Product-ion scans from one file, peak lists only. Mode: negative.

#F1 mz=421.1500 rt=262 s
picco 159.1616 int. 69
picco 163.5912 int. 63
picco 221.2941 int. 100

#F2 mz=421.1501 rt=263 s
picco 50.8529 int. 14
picco 52.0487 int. 15
picco 53.4661 int. 18
picco 80.2884 int. 20
picco 99.2246 int. 19
picco 100.2574 int. 16
picco 174.6694 int. 16
picco 215.9511 int. 100
picco 215.9778 int. 32
picco 225.5817 int. 22

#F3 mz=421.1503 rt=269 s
picco 113.9178 int. 54
picco 128.8926 int. 52
picco 221.2815 int. 100
picco 275.1140 int. 59
picco 419.3052 int. 58

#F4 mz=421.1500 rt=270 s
picco 99.0438 int. 100
picco 104.9692 int. 11
picco 189.0176 int. 14
picco 194.6602 int. 10
picco 214.2761 int. 11
picco 221.2854 int. 16
picco 253.5362 int. 12

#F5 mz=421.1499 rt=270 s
picco 99.0438 int. 100
picco 215.9668 int. 9

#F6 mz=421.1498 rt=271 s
picco 99.0437 int. 100
picco 189.0187 int. 6

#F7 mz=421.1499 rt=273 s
picco 93.0423 int. 6
picco 99.0437 int. 100
picco 119.0492 int. 7
picco 145.0275 int. 7
picco 161.0231 int. 19
picco 175.0388 int. 6
picco 189.0188 int. 8

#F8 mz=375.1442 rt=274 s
picco 60.0111 int. 41
picco 79.8939 int. 47
picco 99.0436 int. 100
picco 161.0224 int. 58
picco 162.0319 int. 49

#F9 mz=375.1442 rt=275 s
picco 99.0438 int. 100
picco 100.9293 int. 4
picco 176.0824 int. 4
picco 189.0178 int. 6
picco 340.6739 int. 5

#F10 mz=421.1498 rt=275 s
picco 99.0438 int. 100
picco 189.0184 int. 5

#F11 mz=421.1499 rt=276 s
picco 99.0438 int. 100
picco 189.0177 int. 5
picco 203.0351 int. 4
picco 215.9529 int. 9
picco 215.9792 int. 8

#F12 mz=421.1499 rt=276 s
picco 60.9477 int. 42
picco 92.1159 int. 44
picco 99.0439 int. 100
picco 112.0391 int. 54
picco 125.0810 int. 43
picco 158.1078 int. 46
picco 212.1414 int. 44
picco 405.1451 int. 45
